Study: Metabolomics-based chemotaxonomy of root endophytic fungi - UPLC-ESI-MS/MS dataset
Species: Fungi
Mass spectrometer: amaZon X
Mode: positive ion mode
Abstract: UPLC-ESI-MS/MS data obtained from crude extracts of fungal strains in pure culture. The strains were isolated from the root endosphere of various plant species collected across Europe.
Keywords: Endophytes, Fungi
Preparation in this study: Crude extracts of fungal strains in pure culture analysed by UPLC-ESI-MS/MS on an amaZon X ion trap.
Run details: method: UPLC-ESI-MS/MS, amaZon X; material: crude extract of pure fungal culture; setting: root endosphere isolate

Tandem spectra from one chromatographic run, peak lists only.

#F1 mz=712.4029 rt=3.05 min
strong (>30%): 384.815 514.084 534.940 546.042 547.078 547.682 559.463 561.034 609.649
medium (5-30%): 352.865 364.742 369.022 381.960 385.861 408.990 425.147 503.931 534.226 559.620 559.839 560.738 565.835 577.865 580.522 589.772 593.116 595.243 630.241 647.679 649.928 650.896 668.177 672.897 677.167 694.085 695.209

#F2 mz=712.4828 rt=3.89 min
strong (>30%): 384.665 437.841 471.836 472.376 474.205 475.430 484.709 491.107 495.306 523.933 524.216 525.484 571.930 572.926 591.147 693.068 694.131 695.098 696.043
medium (5-30%): 248.984 351.805 382.840 440.814 454.803 462.247 474.729 475.132 477.784 492.335 500.928 527.022 540.741 548.803 557.930 574.046 590.078

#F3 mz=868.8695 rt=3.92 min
strong (>30%): 414.123 415.171 699.210 722.320 722.527 723.378 850.370
medium (5-30%): 304.991 361.928 414.399 423.833 430.709 434.772 454.834 494.052 539.834 540.836 563.178 585.334 587.044 589.835 599.211 611.959 614.245 634.428 677.836 694.991 696.898 712.958 721.209 723.716 724.449 815.334 822.715 828.117 851.054

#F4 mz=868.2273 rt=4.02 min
strong (>30%): 866.503
medium (5-30%): 720.411 721.401 722.390 850.461
weak (<5%): 555.787 555.979 723.429 783.303 784.303 851.245

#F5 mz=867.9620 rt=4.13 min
strong (>30%): 850.482 866.449
medium (5-30%): 720.359 721.359 722.393 723.396 851.486
weak (<5%): 412.105 413.141 414.094 724.355 850.710 852.372 852.639

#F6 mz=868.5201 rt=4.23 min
strong (>30%): 850.480 851.457
medium (5-30%): 722.376 723.383 850.715 852.473 866.505
weak (<5%): 414.112 853.461

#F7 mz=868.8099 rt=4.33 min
strong (>30%): 850.478 851.441 852.440
medium (5-30%): 721.351 722.373 723.393 850.775 851.601 853.460
weak (<5%): 472.772 576.272 704.441 705.373 706.351

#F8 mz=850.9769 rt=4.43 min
strong (>30%): 396.193 704.436 705.359
medium (5-30%): 397.154 704.644 705.580 706.368
weak (<5%): 378.122 398.134 559.290 707.373

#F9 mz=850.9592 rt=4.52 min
strong (>30%): 396.166 704.350 705.365
medium (5-30%): 380.042 397.190 497.248 565.941 626.241 687.553 698.094 704.631 706.343 707.420 804.215 833.024 848.414
weak (<5%): 378.055 378.309 379.076 381.178 467.241 538.084 539.138 543.084 560.178 566.991 573.275 598.053 615.834 707.928 727.085 789.084 813.974 814.335 832.367 834.054

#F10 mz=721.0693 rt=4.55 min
strong (>30%): 412.087 413.130 414.042 574.249 575.326 576.224 704.314
medium (5-30%): 380.095 396.152 411.460 414.188 437.960 480.959 556.366 563.836 577.208 602.334 656.070 705.369
weak (<5%): 377.990 394.267 394.898 395.242 415.059 443.929 485.897 575.609 646.085 658.053 660.033 662.303 690.261 701.147 702.282 703.522 704.612

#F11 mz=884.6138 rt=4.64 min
strong (>30%): 396.132 397.149 412.135 414.135 430.138 704.408 722.390 738.341 739.398 838.410 866.429 867.424 882.454
medium (5-30%): 286.086 368.116 380.133 382.105 384.141 396.272 413.103 431.138 705.360 720.317 721.337 723.355 738.502 740.447 839.436 849.423 850.423 851.475 852.436 865.359 866.616 868.615 882.662

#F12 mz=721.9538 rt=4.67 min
strong (>30%): 414.145 576.244 577.216
medium (5-30%): 396.125 412.059 415.134 574.100 574.301 578.258 720.351
weak (<5%): 264.053 381.147 381.403 398.080 413.054 416.072 457.053 558.427 575.174 657.205 676.056 684.209 691.303 702.089 702.435 703.286 703.990 704.378 705.451 706.203

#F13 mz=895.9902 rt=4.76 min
strong (>30%): 441.140 749.463 750.396
medium (5-30%): 424.137 442.166 750.604 751.405 752.362 850.469
weak (<5%): 409.063 548.070 604.367 749.805 751.560 851.404 851.612 852.420 893.472 893.885 894.460

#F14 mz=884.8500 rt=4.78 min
strong (>30%): 704.334 866.438 867.446
medium (5-30%): 382.105 383.135 384.172 396.146 397.121 412.111 414.083 705.357 722.343 738.334 852.495 853.398 866.705 867.052 868.452
weak (<5%): 368.135 369.161 415.034 415.202 470.090 655.274 675.241 706.308 720.312 723.399 737.411 739.346 740.568 752.334 804.211 836.180 839.085 865.414

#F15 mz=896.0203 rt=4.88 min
strong (>30%): 441.133 749.393 750.392 876.199 894.510
medium (5-30%): 403.928 424.238 434.897 442.110 443.158 521.897 532.959 563.961 581.022 583.991 604.303 704.241 705.306 737.399 751.339 831.013 833.368 835.023 836.273 838.366 850.462 851.363 851.743 863.159 863.438 864.363 864.547 865.386 876.459 878.486 879.492

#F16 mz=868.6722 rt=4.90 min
strong (>30%): 850.486 851.422
medium (5-30%): 722.375 850.677 852.446 866.475
weak (<5%): 396.126 414.185 706.445 723.386

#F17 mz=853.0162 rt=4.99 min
strong (>30%): 706.472 707.417
medium (5-30%): 398.192 399.157 708.415
weak (<5%): 707.740 709.300 709.488 850.721

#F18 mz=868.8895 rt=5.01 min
strong (>30%): 398.130 399.163 706.388 707.351 722.416 723.430
medium (5-30%): 380.143 381.165 708.368 724.451 725.402 850.391 851.387 852.367 868.885
weak (<5%): 367.116 560.187 561.214 697.147 708.554 709.333

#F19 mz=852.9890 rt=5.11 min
strong (>30%): 706.385 707.401
medium (5-30%): 398.174 399.133 560.335 708.433
weak (<5%): 380.175 381.221 706.684 709.427

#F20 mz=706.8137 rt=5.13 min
strong (>30%): 398.175 560.295 561.241
medium (5-30%): 380.166 399.175 562.272
weak (<5%): 381.145 704.258 704.506

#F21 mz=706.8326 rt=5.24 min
strong (>30%): 398.162 560.274 561.260
medium (5-30%): 380.153 399.103 562.263 688.418
weak (<5%): 366.135 381.243 400.148 687.002 704.372

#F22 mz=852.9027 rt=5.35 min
strong (>30%): 706.401 707.387
medium (5-30%): 398.137 399.142 708.401 850.461
weak (<5%): 380.180 561.271

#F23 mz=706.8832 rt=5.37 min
strong (>30%): 398.127 560.301 561.212
medium (5-30%): 380.150 562.250
weak (<5%): 300.084 341.178 381.178 399.056 559.838 561.493 563.181 625.105 628.063 630.304 645.209 679.994 687.932 690.491

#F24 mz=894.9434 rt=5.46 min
strong (>30%): 398.092 706.434 707.382 708.332 734.473 735.378 748.360 749.366 750.322 834.431 835.465 877.281
medium (5-30%): 393.897 399.056 400.088 426.068 531.209 589.959 691.929 697.022 736.265 749.452 764.335 774.055 782.835 818.522 836.534 847.428 850.650 864.106 871.147 875.245 876.210 877.998 878.492 879.369

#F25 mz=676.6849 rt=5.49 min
strong (>30%): 392.866 398.155 480.897 530.232 600.937 656.991
medium (5-30%): 225.084 322.928 367.085 379.935 380.204 381.132 386.741 399.161 410.930 446.770 461.896 465.896 487.928 511.990 522.040 526.022 528.273 532.261 541.115 544.210 547.334 603.022 629.032 629.929 658.022 658.309 659.010 660.084 660.281 661.116

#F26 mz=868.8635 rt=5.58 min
strong (>30%): 836.437 849.492 850.473 851.475
medium (5-30%): 286.960 324.897 377.058 382.136 395.059 397.191 413.129 415.164 416.071 520.037 576.210 577.270 672.087 690.231 707.333 720.929 721.288 722.423 723.260 723.417 785.273 823.396 835.203 837.341 837.555 838.316 839.356 851.224 852.418 852.658 853.414 866.467

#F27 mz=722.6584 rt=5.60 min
strong (>30%): 690.381 704.334 705.331
medium (5-30%): 204.078 234.928 235.215 338.084 382.084 389.942 397.147 414.116 500.928 527.148 572.241 576.233 579.210 594.241 662.991 668.210 673.106 683.305 685.179 691.242 691.461 693.151 703.335 705.489 706.370 707.084
weak (<5%): 395.959 398.179 415.209 418.804 457.021 497.022 640.116

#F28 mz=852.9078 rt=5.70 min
strong (>30%): 706.334 707.361
medium (5-30%): 398.166 399.179 706.610 707.511 708.456
weak (<5%): 317.835 350.023 366.158 381.002 397.366 436.741 549.085 578.179 584.053 692.430 709.164 747.584 762.303 815.023 815.215 833.212 851.396

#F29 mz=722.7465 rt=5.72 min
strong (>30%): 289.022 293.209 308.997 331.898 380.061 415.022 459.929 536.058 691.328 692.303 703.301 704.410 705.409
medium (5-30%): 278.897 287.928 381.241 398.147 463.021 477.896 506.676 526.928 544.429 577.302 587.366 633.239 656.490 657.305 660.146 663.369 676.270 676.709 686.221 689.335 690.210 691.681 705.021

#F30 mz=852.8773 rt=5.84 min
strong (>30%): 398.123 706.370 707.395
medium (5-30%): 393.834 399.100 513.693 691.272 708.421 816.170 833.379 835.210
weak (<5%): 332.866 366.991 394.710 396.021 396.213 397.063 426.210 560.241 596.178 598.990 611.680 665.178 706.930 789.317 794.461 799.399 805.585 815.365 834.116

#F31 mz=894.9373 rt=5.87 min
strong (>30%): 384.022 420.994 457.904 555.897 714.085 741.118 748.400 749.418 749.668 750.350 802.991 846.401 876.301 877.215
medium (5-30%): 388.859 397.901 410.991 418.985 419.803 434.835 439.836 441.930 481.084 604.147 623.272 662.209 706.444 725.053 743.366 807.440 813.429 857.150 858.303 877.021 877.422 878.397

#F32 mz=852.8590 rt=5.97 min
strong (>30%): 706.409 707.394
medium (5-30%): 332.084 375.026 398.175 399.167 501.991 562.985 577.992 588.564 609.679 699.309 708.312 775.201 792.180 833.153 834.457 834.898 836.241
weak (<5%): 307.991 368.240 391.741 398.866 511.053 575.743 637.428 653.397 679.054 706.795 708.374 709.336 717.209 773.146 790.428 811.147 816.275

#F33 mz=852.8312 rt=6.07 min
strong (>30%): 398.105 706.462 707.323
medium (5-30%): 309.834 363.991 398.866 400.241 439.897 556.273 560.053 560.461 596.174 616.653 622.147 691.334 708.374 739.459 804.237 815.141 834.263
weak (<5%): 328.834 399.128 434.959 478.069 481.053 545.961 554.834 595.115 601.237 706.980 735.179 813.179 818.804 833.181 833.359 835.400

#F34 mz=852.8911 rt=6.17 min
strong (>30%): 398.140 706.394 707.345
medium (5-30%): 381.129 399.095 399.299 400.206 475.897 504.960 601.615 621.272 680.303 707.568 708.321 776.990 833.329 835.345
weak (<5%): 335.837 348.990 391.897 419.740 428.178 434.020 463.928 553.032 561.209 584.835 684.905 705.209 708.637 709.365 748.303 790.291 815.120 816.405 836.494

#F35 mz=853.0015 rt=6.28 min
strong (>30%): 706.400 707.414 708.496
medium (5-30%): 247.084 333.928 334.991 341.178 374.866 380.116 398.154 399.052 399.256 400.147 451.740 473.991 478.960 494.991 498.178 499.147 523.116 561.335 720.303 791.366 794.375 823.460 833.276 835.201 836.239 851.472
weak (<5%): 303.928 308.897 376.928 771.272 800.367 832.931 834.153

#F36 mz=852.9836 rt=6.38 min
strong (>30%): 706.351 707.380
medium (5-30%): 371.772 393.460 398.061 398.257 427.116 432.928 436.053 482.928 486.053 493.084 513.199 523.115 554.147 571.397 638.335 658.336 693.366 695.337 706.554 708.294 708.484 709.462 717.273 723.180 746.084 751.178 789.367 810.618 811.178 833.517 834.130 835.468 851.178 851.446

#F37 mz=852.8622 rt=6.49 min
strong (>30%): 398.116 706.348 707.365
medium (5-30%): 255.178 318.897 348.896 366.116 380.146 486.996 497.772 515.959 560.182 560.411 574.054 591.241 593.897 601.054 658.433 665.178 671.460 678.209 681.240 708.285 709.620 736.490 772.053 789.151 793.335 805.085 818.056 833.147 834.144 834.547 835.056 836.228
weak (<5%): 815.866

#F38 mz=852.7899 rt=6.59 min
strong (>30%): 398.173 706.384 707.325
medium (5-30%): 292.803 331.959 345.117 360.991 366.064 375.930 399.099 419.819 468.085 473.272 476.022 478.146 514.084 531.053 569.241 572.086 617.615 679.498 694.116 702.164 707.711 708.378 728.960 738.712 741.334 753.303 759.195 789.179 810.023 815.324 833.271 834.195 835.475

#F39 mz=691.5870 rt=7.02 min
strong (>30%): 663.237 664.222
medium (5-30%): 410.950 512.061 516.104 558.081 564.159 565.139 665.165 673.210
weak (<5%): 369.070 517.139 526.052 530.041 544.009 557.238 559.109 572.123 592.127 606.197 645.218 647.178 674.177 675.188

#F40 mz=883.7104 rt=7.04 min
strong (>30%): 429.027 591.206
medium (5-30%): 272.990 309.022 349.207 381.151 382.209 383.072 411.066 423.147 426.836 430.095 540.120 557.197 592.260 638.163 667.342 669.112 726.398 737.316 774.436 807.085 825.495 864.463 865.303 865.550 866.425 867.481
weak (<5%): 261.992 339.053 351.022 573.384 679.178 723.178 738.219 849.461
